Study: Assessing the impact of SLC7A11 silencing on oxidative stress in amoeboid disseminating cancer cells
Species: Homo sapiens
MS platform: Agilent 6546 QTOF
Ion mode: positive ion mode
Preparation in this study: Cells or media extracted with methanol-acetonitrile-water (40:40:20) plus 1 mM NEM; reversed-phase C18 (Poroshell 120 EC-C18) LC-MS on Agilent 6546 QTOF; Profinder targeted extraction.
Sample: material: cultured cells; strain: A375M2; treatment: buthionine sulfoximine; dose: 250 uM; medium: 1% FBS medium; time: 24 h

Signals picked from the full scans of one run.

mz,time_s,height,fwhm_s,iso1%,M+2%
423.134,1017,5.5e3,6,-,-
553.091,1017,5.2e3,6,-,-
111.043,1017,5.2e3,5,-,-
403.197,1018,2.3e4,7,32,-
419.169,1018,1.2e4,7,24,-
272.293,1018,5.9e3,5,-,-
302.282,1018,5.2e3,5,-,-
345.225,1018,4.8e3,9,-,-
381.214,1018,4.2e3,10,-,-
228.267,1019,1.0e4,7,28,-
383.181,1019,8.1e3,9,36,-
218.116,1019,4.7e3,9,-,-
1067.789,1019,4.2e3,22,-,-
232.111,1020,1.6e4,6,26,-
326.376,1020,1.3e4,13,-,-
515.280,1020,1.0e4,21,37,-
338.259,1020,6.4e3,5,-,-
342.371,1021,2.5e4,5,25,-
290.282,1021,8.5e3,5,-,-
621.415,1021,5.0e3,17,-,-
385.161,1023,5.1e3,8,-,-
347.205,1023,4.2e3,5,-,-
354.345,1024,4.4e3,14,-,-
469.160,1025,1.0e4,6,27,-
277.176,1025,9.2e3,8,-,-
231.134,1025,7.4e3,6,-,-
255.231,1025,7.4e3,5,-,-
209.152,1026,1.2e4,7,-,-
532.434,1026,9.2e3,30,-,-
587.299,1026,4.8e3,19,44,-
773.270,1027,1.7e4,10,-,-
449.146,1027,1.3e4,6,39,-
429.180,1027,1.1e4,6,22,-
268.262,1027,9.6e3,6,22,-
789.245,1027,7.4e3,6,42,-
537.207,1027,6.4e3,6,34,-
591.456,1027,6.4e3,45,-,-
354.334,1027,5.4e3,11,-,-
451.177,1027,5.2e3,6,-,-
427.165,1027,4.5e3,4,-,-
